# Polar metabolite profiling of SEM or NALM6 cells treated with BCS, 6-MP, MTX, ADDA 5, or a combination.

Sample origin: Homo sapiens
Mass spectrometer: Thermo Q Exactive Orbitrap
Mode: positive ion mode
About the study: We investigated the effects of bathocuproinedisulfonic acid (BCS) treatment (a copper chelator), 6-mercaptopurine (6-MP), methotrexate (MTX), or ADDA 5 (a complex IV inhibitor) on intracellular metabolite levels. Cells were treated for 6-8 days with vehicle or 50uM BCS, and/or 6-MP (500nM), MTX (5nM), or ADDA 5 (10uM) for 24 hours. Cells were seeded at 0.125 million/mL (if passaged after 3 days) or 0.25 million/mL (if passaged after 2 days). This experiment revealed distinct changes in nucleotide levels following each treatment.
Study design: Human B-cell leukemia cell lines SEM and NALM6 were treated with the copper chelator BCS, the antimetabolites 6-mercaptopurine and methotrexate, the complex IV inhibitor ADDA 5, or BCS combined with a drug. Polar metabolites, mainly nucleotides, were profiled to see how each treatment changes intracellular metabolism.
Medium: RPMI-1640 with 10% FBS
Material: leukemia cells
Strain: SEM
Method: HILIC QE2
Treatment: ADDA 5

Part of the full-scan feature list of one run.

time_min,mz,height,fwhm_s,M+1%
0.87,220.156,1.6e5,33,-
0.87,139.106,1.6e5,65,-
0.87,207.088,1.6e5,15,-
0.92,96.068,5.0e5,12,-
0.92,150.086,3.9e5,38,-
0.92,174.090,2.3e5,23,-
0.95,107.060,1.5e6,8,-
0.95,112.051,1.5e6,20,-
0.95,99.068,6.7e5,14,-
0.95,84.044,5.4e5,23,-
0.97,202.109,1.4e6,127,-
0.97,179.129,4.6e5,39,-
0.97,210.135,3.4e5,44,-
0.97,249.146,2.8e5,20,-
0.97,218.140,2.3e5,18,-
0.97,130.050,1.9e5,63,-
0.97,173.082,1.8e5,48,-
0.97,124.102,1.6e5,35,-
0.97,265.141,1.6e5,48,-
0.97,124.125,1.6e5,11,-
0.97,164.118,1.5e5,21,-
1.00,154.990,6.4e5,23,-
1.00,247.130,4.2e5,29,-
1.00,216.124,2.6e5,30,-
1.00,208.156,2.6e5,47,-
1.00,234.135,2.5e5,27,-
1.00,245.151,2.4e5,29,-
1.00,258.146,2.3e5,15,-
1.00,187.098,2.1e5,41,-
1.00,259.130,2.1e5,8,-
1.00,103.050,2.0e5,17,-
1.00,272.162,1.9e5,63,-
1.00,276.156,1.7e5,12,-
1.00,221.151,1.6e5,18,-
1.00,256.130,1.6e5,17,-
1.00,251.161,1.6e5,26,-
1.00,135.055,1.6e5,45,-
1.00,119.060,1.6e5,6,-
1.02,124.082,1.6e6,30,-
1.02,98.075,4.1e5,17,-
1.05,120.056,5.6e5,95,-
1.05,191.129,2.8e5,107,-
1.05,200.093,2.1e5,30,-
1.05,212.114,1.9e5,44,-
1.05,270.146,1.9e5,62,-
1.05,193.043,1.7e5,39,-
1.05,157.072,1.6e5,26,-
1.07,135.081,2.3e5,8,-
1.07,133.064,2.3e5,29,-
1.10,107.060,1.6e6,11,-
1.10,98.067,1.8e5,15,-
1.10,94.053,1.5e5,30,-
1.12,124.098,1.7e5,33,-
1.15,120.066,7.3e5,20,-
1.15,102.128,2.9e5,20,-
1.15,182.190,2.2e5,38,-
1.15,444.379,2.0e5,8,-
1.20,124.083,1.3e6,17,-
1.22,182.104,2.4e5,8,-
1.32,193.002,2.7e5,9,-
1.32,288.156,1.6e5,11,-
1.37,113.071,1.6e6,21,-
1.37,86.079,1.5e6,12,-
1.37,76.039,1.3e6,6,-
1.37,115.050,1.3e6,5,-
1.37,119.082,1.3e6,6,-
1.37,100.087,1.2e6,6,-
1.37,87.055,1.1e6,6,-
1.37,115.087,1.1e6,6,-
1.37,130.098,8.3e5,6,-
1.37,109.076,8.1e5,6,-
1.37,117.066,7.9e5,6,-
1.37,158.093,7.0e5,6,-
1.37,99.092,6.6e5,12,-
1.37,75.055,5.4e5,6,-
1.37,144.113,5.0e5,6,-
1.37,180.096,4.9e5,105,-
1.37,116.082,4.8e5,12,-
1.37,207.018,4.0e5,72,-
1.37,90.055,3.9e5,14,-
1.37,100.051,3.7e5,11,-
1.40,82.053,9.3e5,14,-
1.40,99.068,5.5e5,23,-
1.40,97.064,4.7e5,14,-
1.40,108.056,4.3e5,8,-
1.40,124.100,2.6e5,9,-
1.40,86.073,2.6e5,8,-
1.40,195.135,2.2e5,33,-
1.40,133.080,2.1e5,24,-
1.40,109.063,1.8e5,12,-
1.40,102.091,1.6e5,33,-
1.40,98.060,1.5e5,17,-
1.47,253.104,4.3e5,26,-
1.47,461.358,2.4e5,20,-
1.47,124.072,2.2e5,29,-
1.47,192.138,1.9e5,59,-
1.50,107.060,1.3e6,6,-
1.50,99.079,1.3e6,12,-
1.50,72.068,6.6e5,15,-
1.52,108.068,1.6e5,23,-
1.55,444.379,1.7e5,21,-
1.62,112.051,1.5e6,21,-
1.62,76.039,1.3e6,8,-
1.62,86.079,1.2e6,8,-
1.62,178.123,9.7e5,29,-
1.62,99.068,6.0e5,14,-
1.62,460.203,4.0e5,6,-
1.62,144.113,3.8e5,12,-
1.62,88.022,1.9e5,65,-
1.62,137.090,1.9e5,108,-
1.62,209.013,1.5e5,38,-
1.65,139.988,2.2e5,11,-
1.65,156.991,1.5e5,78,-
1.72,128.118,1.7e6,15,-
1.72,627.534,1.5e6,6,54
1.72,838.557,9.7e5,6,48
1.72,887.563,9.5e5,6,63
1.72,836.541,7.6e5,6,-
1.72,840.572,7.1e5,6,-
1.72,812.543,5.7e5,7,-
1.72,902.575,5.5e5,5,-
1.72,385.273,5.1e5,7,-
1.72,788.543,4.9e5,7,-
1.72,762.527,4.8e5,7,-
1.72,663.453,3.1e5,12,-
1.72,185.140,1.8e5,18,-
1.72,167.112,1.8e5,86,-
1.72,86.073,1.8e5,15,-
1.75,814.558,4.3e5,6,-
1.77,152.093,1.5e5,23,-
1.80,176.106,2.1e5,15,-
1.80,127.061,1.6e5,22,-
1.82,126.094,4.7e5,49,-
1.85,830.569,1.2e6,6,56
1.85,856.583,1.2e6,6,-
1.85,772.583,1.2e6,6,36
1.85,858.599,1.1e6,6,51
1.85,854.568,1.0e6,6,-
1.85,770.602,7.3e5,6,-
1.85,792.589,6.6e5,13,-
1.85,87.399,6.5e5,6,-
1.85,731.540,6.4e5,22,-
1.85,792.554,5.5e5,6,-
1.85,634.519,5.3e5,25,-
1.85,775.602,5.2e5,7,-
1.85,796.583,5.1e5,23,57
1.85,757.555,5.0e5,13,-
1.85,773.623,4.8e5,6,-
1.85,794.567,4.7e5,13,-
1.85,90.066,4.6e5,4,-
1.85,89.842,4.6e5,4,-
1.85,81.394,4.2e5,10,-
1.85,700.571,4.0e5,28,-
1.85,820.620,3.9e5,16,-
1.85,822.635,3.7e5,10,-
1.85,745.592,3.5e5,34,-
1.85,84.284,3.1e5,7,-
1.85,804.552,3.1e5,10,-
1.85,754.568,3.0e5,10,-
1.85,84.507,3.0e5,47,-
1.85,87.511,2.9e5,6,-
1.85,798.597,2.6e5,10,-
1.85,89.841,2.1e5,9,-
1.85,681.482,2.1e5,12,-
1.85,822.599,2.0e5,9,-
1.85,87.398,2.0e5,13,-
1.85,89.953,1.9e5,9,-
1.85,654.332,1.7e5,7,-
1.87,111.067,1.4e6,9,-
1.87,119.082,1.1e6,15,-
1.87,101.035,1.1e6,7,-
1.87,115.050,7.6e5,6,-
1.87,125.093,3.2e5,18,-
1.87,113.107,3.1e5,40,-
1.87,82.048,2.3e5,10,-
1.90,152.017,5.2e5,10,-
1.90,124.094,3.7e5,9,-
1.92,478.339,2.9e5,7,-
1.92,245.151,2.4e5,36,-
1.95,752.557,1.5e6,13,45
1.95,730.538,1.2e6,13,-
1.95,332.149,1.2e6,7,-
1.95,766.536,1.1e6,13,35
1.95,780.552,1.1e6,6,46
1.95,470.068,1.1e6,7,-
1.95,774.598,1.0e6,6,-
1.95,84.509,1.0e6,12,-
1.95,163.075,1.0e6,13,-
1.95,795.608,1.0e6,12,-
1.95,766.572,9.3e5,6,43
1.95,747.572,9.0e5,7,30
1.95,744.589,8.7e5,10,-
1.95,724.526,8.1e5,6,-
1.95,813.683,7.9e5,6,-
1.95,704.523,7.5e5,10,52
1.95,744.553,7.5e5,12,52
1.95,369.351,7.1e5,16,25
1.95,399.250,7.0e5,7,-
1.95,327.008,7.0e5,7,-
1.95,774.635,6.8e5,6,44
1.95,718.537,6.6e5,12,-
1.95,772.619,6.5e5,7,-
1.95,701.557,6.1e5,12,-
1.95,720.587,6.0e5,6,59
1.95,756.552,6.0e5,12,-
1.95,329.005,5.7e5,10,-
1.95,857.586,5.5e5,12,-
1.95,862.625,5.2e5,7,76
1.95,716.557,5.0e5,18,-
1.95,855.572,4.8e5,4,-
1.95,421.317,4.7e5,10,-
1.95,84.620,4.6e5,6,-
1.95,100.112,4.5e5,24,-
1.95,770.564,4.4e5,12,-
1.95,748.614,4.2e5,10,-
1.95,731.605,4.2e5,6,-
1.95,446.993,4.2e5,4,-
1.95,460.328,4.1e5,10,-
1.95,453.369,4.1e5,7,-
1.95,608.505,4.1e5,7,61
1.95,567.252,4.0e5,7,-
1.95,243.183,3.9e5,7,-
1.95,692.558,3.9e5,10,-
1.95,860.611,3.9e5,21,-
1.95,221.117,3.7e5,10,-
1.95,384.772,3.7e5,13,-
1.95,277.200,3.5e5,9,-
1.95,675.542,3.5e5,19,-
1.95,338.341,3.4e5,7,-
1.95,406.999,3.4e5,19,-
1.95,795.572,3.2e5,9,-
1.95,342.191,3.2e5,7,-
1.95,86.951,3.1e5,4,-
1.95,392.254,3.1e5,7,-
1.95,754.535,3.1e5,26,-
1.95,793.592,3.0e5,10,-
1.95,720.551,3.0e5,32,-
1.95,90.066,2.9e5,6,-
1.95,284.070,2.9e5,7,-
1.95,466.175,2.8e5,7,-
1.95,84.285,2.8e5,12,-
1.95,740.521,2.7e5,32,-
1.95,502.041,2.6e5,10,-
1.95,387.193,2.4e5,10,-
1.95,800.614,2.2e5,15,-
1.95,105.033,2.2e5,18,-
1.95,538.520,2.1e5,13,-
1.95,90.177,2.1e5,9,-
1.95,84.619,2.1e5,12,-
1.95,501.115,2.0e5,9,-
1.95,81.505,2.0e5,7,-
1.95,821.624,1.7e5,9,-
1.95,172.141,1.5e5,16,-
1.97,184.073,1.3e6,13,-
1.97,209.117,4.5e5,15,-
1.97,237.112,3.4e5,9,-
1.97,449.349,2.2e5,15,-
1.99,169.072,4.2e5,9,-
1.99,181.072,2.9e5,18,-
1.99,232.119,2.4e5,21,-
1.99,211.119,2.3e5,29,-
1.99,223.119,2.2e5,25,-
1.99,272.222,1.7e5,15,-
1.99,161.096,1.5e5,10,-
2.02,188.093,5.8e5,18,-
2.02,123.075,5.6e5,9,-
2.02,205.120,2.5e5,24,-
2.02,218.104,2.4e5,22,-
2.02,224.151,1.8e5,27,-
2.02,166.117,1.8e5,10,-
2.04,120.044,6.5e5,264,-
2.04,169.145,4.0e5,10,-
2.04,101.060,3.0e5,16,-
2.04,210.099,2.6e5,18,-
2.04,157.108,2.5e5,10,-
2.04,192.138,2.4e5,22,-
2.07,524.371,1.5e6,19,29
2.07,264.078,1.1e6,18,14
2.07,373.283,6.8e5,24,-
2.07,378.986,2.8e5,10,-
2.07,80.049,2.7e5,16,-
2.07,370.046,2.3e5,9,-
2.09,99.068,4.4e5,23,-
2.09,124.095,3.6e5,32,-
2.09,254.211,3.3e5,18,-
2.09,98.068,3.2e5,10,-
2.09,309.227,3.0e5,15,-
2.12,251.185,6.2e5,16,-
2.12,233.151,4.1e5,15,-
2.12,224.114,3.7e5,16,-
2.12,209.103,3.5e5,22,-
2.12,247.130,3.3e5,21,-
2.12,150.066,2.7e5,52,-
2.12,249.146,2.5e5,10,-
2.12,216.124,1.9e5,15,-
2.12,167.107,1.8e5,7,-
2.12,245.114,1.8e5,7,-
2.12,191.129,1.8e5,12,-
2.12,187.098,1.8e5,15,-
2.14,113.071,1.7e6,15,-
2.14,107.060,1.7e6,10,-
2.14,87.055,1.6e6,16,-
2.14,115.087,1.5e6,16,-
2.14,100.087,1.4e6,10,-
2.14,496.339,1.2e6,16,25
2.14,124.051,1.1e6,18,-
2.14,158.092,9.7e5,10,-
2.14,84.056,9.1e5,24,-
2.14,167.129,9.0e5,12,-
2.14,117.066,8.5e5,15,-
2.14,522.356,7.1e5,16,32
2.14,183.124,6.9e5,12,-
2.14,118.065,6.7e5,9,-
2.14,144.077,5.8e5,19,-
2.14,146.096,5.0e5,15,-
2.14,222.135,4.1e5,22,-
2.14,129.102,3.9e5,49,-
2.14,380.164,3.6e5,18,-
2.14,156.113,3.6e5,21,-
2.14,371.301,3.6e5,16,-
2.14,780.587,3.4e5,32,-
2.14,92.567,3.4e5,25,-
2.14,357.088,3.3e5,18,-
2.14,171.124,3.2e5,18,-
2.14,90.055,3.0e5,15,-
2.14,336.155,3.0e5,9,-
2.14,332.070,3.0e5,16,-
2.14,719.540,2.8e5,13,-
2.14,250.063,2.6e5,13,-
2.14,384.253,2.6e5,19,-
2.14,127.050,2.6e5,28,-
2.14,172.108,2.4e5,24,-
2.14,473.084,2.4e5,13,-
2.14,356.014,2.4e5,12,-
2.14,132.081,2.3e5,13,-
2.14,91.054,2.3e5,15,-
2.14,544.340,2.2e5,12,-
2.14,269.138,2.2e5,13,-
2.14,318.054,2.1e5,12,-
2.14,141.102,1.9e5,16,-
2.17,163.133,3.7e5,16,-
2.17,242.175,1.9e5,13,-
2.19,228.196,1.2e6,29,-
2.19,216.196,4.0e5,10,-
2.19,237.169,3.0e5,10,-
2.22,198.185,1.7e6,10,-
2.22,180.175,1.5e6,13,-
2.22,386.268,1.5e6,16,22
2.22,369.261,1.3e6,24,-
2.22,370.298,9.3e5,27,-
2.22,135.067,4.7e5,92,-
2.22,532.327,3.1e5,15,-
2.22,180.088,2.8e5,24,-
2.22,193.159,1.8e5,22,-
2.22,88.022,1.6e5,9,-
2.24,122.096,1.5e6,19,-
2.24,330.054,8.7e5,19,-
2.24,232.108,7.4e5,15,-
2.24,208.170,7.1e5,13,-
2.24,378.075,5.2e5,21,-
2.24,331.140,5.1e5,15,-
2.24,252.098,4.6e5,9,-
2.24,388.254,4.5e5,10,-
2.24,309.126,4.4e5,15,-
2.24,514.139,4.0e5,16,-
2.24,209.154,3.2e5,24,-
2.24,402.264,3.1e5,19,-
2.24,130.061,2.8e5,49,-
2.24,432.280,2.6e5,9,-
2.24,126.087,2.0e5,16,-
2.24,395.995,2.0e5,7,-
2.24,86.073,1.8e5,12,-
2.24,162.039,1.8e5,12,-
2.26,193.144,6.4e5,6,-
2.26,193.061,5.2e5,15,-
2.26,431.101,3.8e5,15,-
2.26,343.295,3.3e5,9,-
2.26,117.091,2.6e5,13,-
2.26,236.047,2.6e5,7,-
2.26,138.055,2.0e5,12,-
2.29,344.227,7.4e5,15,-
2.29,230.175,6.5e5,12,-
2.29,276.195,5.9e5,25,-
2.29,154.990,4.8e5,18,-
2.29,725.530,3.9e5,41,-
2.29,778.572,2.5e5,12,-
2.29,792.552,2.2e5,27,-
2.29,204.088,1.7e5,28,-
2.29,153.091,1.7e5,9,-
2.29,253.104,1.7e5,7,-
2.31,86.079,1.4e6,19,-
2.31,190.097,1.0e6,10,-
2.31,184.170,4.9e5,9,-
2.31,280.136,4.8e5,16,-
2.31,166.159,3.9e5,7,-
2.31,230.092,3.0e5,13,-
2.31,327.201,2.8e5,7,-
2.31,139.988,2.3e5,25,-
2.34,231.124,5.5e5,12,-
2.34,181.097,3.6e5,16,-
